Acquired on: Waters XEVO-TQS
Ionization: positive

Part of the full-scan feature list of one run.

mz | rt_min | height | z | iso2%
537.421 | 10.99 | 1.7e7 | - | -
402.227 | 10.99 | 1.4e7 | - | -
537.934 | 11.04 | 1.8e7 | - | -
613.145 | 11.04 | 1.8e7 | - | -
613.209 | 11.04 | 1.7e7 | - | -
402.035 | 11.04 | 1.5e7 | - | -
536.653 | 11.09 | 2.0e7 | - | -
613.081 | 11.09 | 1.8e7 | - | -
537.613 | 11.20 | 1.6e7 | - | -
612.953 | 11.25 | 2.1e7 | - | -
487.941 | 11.25 | 1.5e7 | - | -
537.229 | 11.35 | 2.1e7 | - | -
687.395 | 11.41 | 1.3e7 | - | -
326.305 | 11.46 | 1.5e7 | - | -
268.242 | 11.67 | 1.5e7 | - | -
387.760 | 11.72 | 1.7e7 | - | -
541.902 | 11.72 | 1.5e7 | - | -
268.306 | 11.78 | 1.6e7 | - | -
613.273 | 11.78 | 1.4e7 | - | -
326.498 | 11.88 | 1.5e7 | - | -
834.354 | 11.93 | 1.3e7 | - | -
402.483 | 11.99 | 1.4e7 | - | -
326.433 | 12.15 | 1.6e7 | - | -
402.548 | 12.15 | 1.2e7 | - | -
488.005 | 12.20 | 1.2e7 | - | -
240.586 | 12.20 | 1.2e7 | - | -
488.069 | 12.36 | 1.2e7 | - | -
268.114 | 12.41 | 1.3e7 | - | -
687.331 | 12.41 | 1.3e7 | - | -
488.389 | 12.51 | 1.1e7 | - | -
268.050 | 12.57 | 1.3e7 | - | -
326.049 | 12.62 | 1.4e7 | - | -
268.434 | 12.78 | 1.5e7 | - | -
542.670 | 12.83 | 1.4e7 | - | -
305.692 | 12.94 | 1.2e7 | - | -
687.267 | 13.04 | 1.2e7 | - | -
488.453 | 13.09 | 1.3e7 | - | -
401.907 | 13.09 | 1.3e7 | - | -
362.794 | 13.09 | 1.1e7 | - | -
267.986 | 13.15 | 1.2e7 | - | -
488.069 | 13.15 | 1.2e7 | - | -
240.586 | 13.25 | 1.3e7 | - | -
488.325 | 13.31 | 1.2e7 | - | -
488.517 | 13.31 | 1.2e7 | - | -
571.283 | 13.36 | 1.2e7 | - | -
488.581 | 13.41 | 1.1e7 | - | -
325.985 | 13.52 | 1.2e7 | - | -
326.626 | 13.52 | 1.2e7 | - | -
536.525 | 13.52 | 1.1e7 | - | -
570.771 | 13.62 | 1.3e7 | - | -
402.548 | 13.62 | 1.2e7 | - | -
268.434 | 13.62 | 1.2e7 | - | -
761.195 | 13.62 | 1.2e7 | - | -
362.794 | 13.78 | 1.3e7 | - | -
761.131 | 13.83 | 1.3e7 | - | -
760.939 | 13.83 | 1.3e7 | - | -
687.267 | 13.83 | 1.2e7 | - | -
401.907 | 13.88 | 1.2e7 | - | -
569.939 | 13.94 | 1.2e7 | - | -
388.720 | 14.15 | 1.3e7 | - | -
834.354 | 14.20 | 1.3e7 | - | -
488.261 | 14.20 | 1.1e7 | - | -
488.005 | 14.36 | 1.2e7 | - | -
488.453 | 14.41 | 1.1e7 | - | -
761.067 | 14.46 | 1.7e7 | - | -
488.389 | 14.46 | 1.6e7 | - | -
140.329 | 14.46 | 1.4e7 | - | -
570.771 | 14.62 | 1.2e7 | - | -
